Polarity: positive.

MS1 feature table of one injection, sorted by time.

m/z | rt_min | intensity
625.185 | 4.90 | 2.1e1
100.509 | 4.90 | 1.0e1
463.128 | 4.91 | 2.2e1
525.131 | 4.91 | 1.0e1
169.981 | 4.92 | 1.0e1
139.986 | 4.93 | 9.1e0
597.189 | 4.93 | 6.1e0
207.066 | 4.94 | 4.1e1
130.969 | 4.94 | 3.4e1
115.968 | 4.94 | 1.3e1
110.022 | 4.95 | 1.7e1
273.170 | 4.95 | 1.4e1
143.957 | 4.96 | 8.1e0
373.128 | 4.97 | 1.4e1
182.988 | 4.98 | 2.5e1
258.893 | 4.98 | 5.1e0
158.002 | 4.99 | 1.3e1
100.515 | 4.99 | 1.3e1
671.196 | 5.01 | 4.2e1
155.000 | 5.01 | 3.2e1
193.094 | 5.01 | 6.1e0
626.286 | 5.01 | 5.3e0
772.205 | 5.01 | 2.3e1
738.103 | 5.03 | 1.2e1
114.971 | 5.03 | 9.1e0
111.522 | 5.04 | 9.1e0
130.971 | 5.05 | 3.7e1
155.004 | 5.05 | 3.5e1
569.318 | 5.05 | 2.5e1
493.135 | 5.05 | 2.1e1
115.965 | 5.06 | 2.1e1
142.963 | 5.06 | 1.0e1
657.192 | 5.07 | 6.1e0
595.154 | 5.07 | 4.1e1
143.959 | 5.07 | 1.1e1
100.509 | 5.08 | 1.2e1
241.895 | 5.08 | 7.1e0
509.131 | 5.09 | 2.4e1
442.226 | 5.10 | 1.9e1
149.955 | 5.10 | 7.1e0
307.115 | 5.11 | 2.3e1
112.971 | 5.11 | 8.5e0
127.042 | 5.12 | 1.3e1
794.105 | 5.12 | 1.3e1
110.021 | 5.13 | 2.1e1
100.512 | 5.13 | 1.1e1
553.251 | 5.13 | 8.1e0
185.991 | 5.14 | 1.5e1
413.067 | 5.14 | 4.1e0
140.962 | 5.15 | 5.1e0
111.521 | 5.16 | 7.1e0
639.185 | 5.17 | 2.8e1
594.263 | 5.18 | 2.2e1
639.197 | 5.18 | 2.9e1
102.015 | 5.18 | 4.6e0
115.965 | 5.19 | 1.1e1
149.958 | 5.19 | 5.1e0
155.004 | 5.21 | 4.2e1
111.984 | 5.21 | 1.9e1
186.961 | 5.22 | 2.1e1
743.253 | 5.23 | 1.4e1
130.968 | 5.23 | 3.6e1
401.161 | 5.23 | 2.5e1
114.974 | 5.23 | 8.8e0
159.969 | 5.23 | 7.1e0
105.036 | 5.24 | 2.7e1
550.251 | 5.24 | 1.4e1
858.168 | 5.25 | 2.0e1
100.509 | 5.25 | 1.3e1
891.179 | 5.26 | 4.3e1
149.034 | 5.26 | 2.3e1
862.203 | 5.27 | 1.9e1
140.999 | 5.28 | 6.1e0
1530.304 | 5.29 | 2.8e1
590.082 | 5.29 | 2.7e1
1531.285 | 5.29 | 2.3e1
1532.322 | 5.29 | 2.0e1
593.048 | 5.29 | 2.0e1
708.106 | 5.29 | 1.0e1
900.104 | 5.29 | 4.1e0
525.128 | 5.30 | 3.5e1
111.982 | 5.32 | 1.6e1
102.092 | 5.33 | 2.7e1
846.230 | 5.34 | 2.3e1
112.964 | 5.34 | 1.1e1
155.007 | 5.35 | 3.7e1
139.963 | 5.35 | 8.1e0
153.957 | 5.35 | 4.1e0
133.105 | 5.36 | 2.4e1
130.015 | 5.36 | 7.1e0
520.233 | 5.38 | 2.7e1
156.971 | 5.39 | 1.1e1
130.971 | 5.40 | 3.9e1
139.975 | 5.44 | 1.7e1
155.002 | 5.45 | 4.1e1
201.013 | 5.45 | 2.9e1
114.972 | 5.45 | 1.1e1
159.066 | 5.46 | 8.6e0
149.953 | 5.46 | 6.1e0
112.966 | 5.48 | 1.0e1
145.929 | 5.48 | 9.4e0
184.987 | 5.50 | 1.4e1
100.508 | 5.50 | 1.1e1
771.215 | 5.51 | 2.6e1
115.971 | 5.51 | 1.9e1
236.952 | 5.51 | 1.0e1
139.027 | 5.51 | 7.1e0
111.984 | 5.51 | 2.0e1
758.174 | 5.51 | 4.1e0
491.125 | 5.53 | 2.0e1
785.174 | 5.53 | 1.0e1
142.969 | 5.54 | 1.3e1
130.003 | 5.55 | 7.6e0
186.962 | 5.56 | 3.2e1
715.182 | 5.56 | 1.8e1
817.223 | 5.56 | 4.1e0
242.892 | 5.56 | 5.1e0
595.301 | 5.57 | 2.1e1
110.021 | 5.57 | 2.1e1
666.225 | 5.57 | 1.5e1
497.206 | 5.59 | 1.6e1
182.985 | 5.60 | 2.6e1
172.006 | 5.60 | 9.3e0
112.018 | 5.61 | 2.6e1
117.965 | 5.62 | 9.1e0
159.966 | 5.62 | 1.1e1
155.005 | 5.63 | 4.1e1
169.975 | 5.63 | 1.6e1
787.210 | 5.64 | 7.2e0
100.018 | 5.66 | 6.1e0
599.310 | 5.67 | 2.7e1
100.510 | 5.67 | 1.3e1
389.166 | 5.67 | 5.1e0
159.973 | 5.67 | 1.5e1
112.021 | 5.67 | 1.5e1
143.964 | 5.67 | 1.2e1
130.006 | 5.67 | 9.1e0
405.138 | 5.68 | 1.6e1
156.995 | 5.68 | 4.1e0
739.192 | 5.70 | 2.7e1
741.197 | 5.70 | 1.5e1
491.127 | 5.70 | 1.0e1
112.967 | 5.72 | 1.0e1
114.964 | 5.72 | 6.1e0
157.997 | 5.73 | 7.5e0
241.891 | 5.74 | 9.9e0
671.196 | 5.74 | 8.1e0
111.522 | 5.75 | 7.1e0
430.003 | 5.76 | 1.1e1
331.088 | 5.77 | 3.7e1
201.008 | 5.77 | 3.1e1
130.005 | 5.78 | 7.5e0
271.200 | 5.78 | 1.9e1
493.138 | 5.78 | 1.3e1
130.970 | 5.80 | 4.1e1
186.963 | 5.81 | 3.1e1
111.985 | 5.83 | 1.8e1
112.961 | 5.83 | 1.3e1
117.962 | 5.83 | 1.1e1
149.952 | 5.83 | 8.1e0
137.980 | 5.83 | 6.1e0
111.517 | 5.83 | 4.1e0
158.008 | 5.85 | 1.0e1
269.077 | 5.86 | 3.4e1
102.094 | 5.86 | 2.8e1
227.021 | 5.86 | 1.5e1
114.975 | 5.88 | 7.1e0
493.138 | 5.88 | 6.1e0
237.960 | 5.89 | 4.3e1
113.018 | 5.89 | 8.9e0
329.982 | 5.89 | 4.2e1
121.029 | 5.89 | 2.1e1
100.019 | 5.90 | 4.3e0
236.944 | 5.90 | 4.1e0
139.042 | 5.91 | 3.2e1
831.227 | 5.92 | 1.4e1
100.512 | 5.92 | 1.3e1
340.128 | 5.93 | 1.6e1
100.507 | 5.93 | 1.2e1
1705.724 | 5.94 | 1.0e1
112.963 | 5.94 | 8.7e0
102.508 | 5.94 | 5.2e0
117.966 | 5.98 | 7.1e0
155.006 | 5.99 | 3.6e1
171.995 | 5.99 | 1.4e1
201.013 | 6.00 | 2.9e1
156.974 | 6.00 | 8.9e0
115.968 | 6.00 | 1.8e1
130.971 | 6.01 | 4.1e1
469.122 | 6.03 | 2.9e1
102.092 | 6.04 | 2.7e1
158.003 | 6.05 | 8.1e0
143.964 | 6.05 | 1.6e1
185.986 | 6.06 | 1.7e1
527.156 | 6.06 | 1.3e1
112.965 | 6.06 | 7.5e0
331.087 | 6.07 | 2.8e1
121.119 | 6.07 | 5.1e0
114.972 | 6.08 | 1.5e1
142.963 | 6.09 | 9.1e0
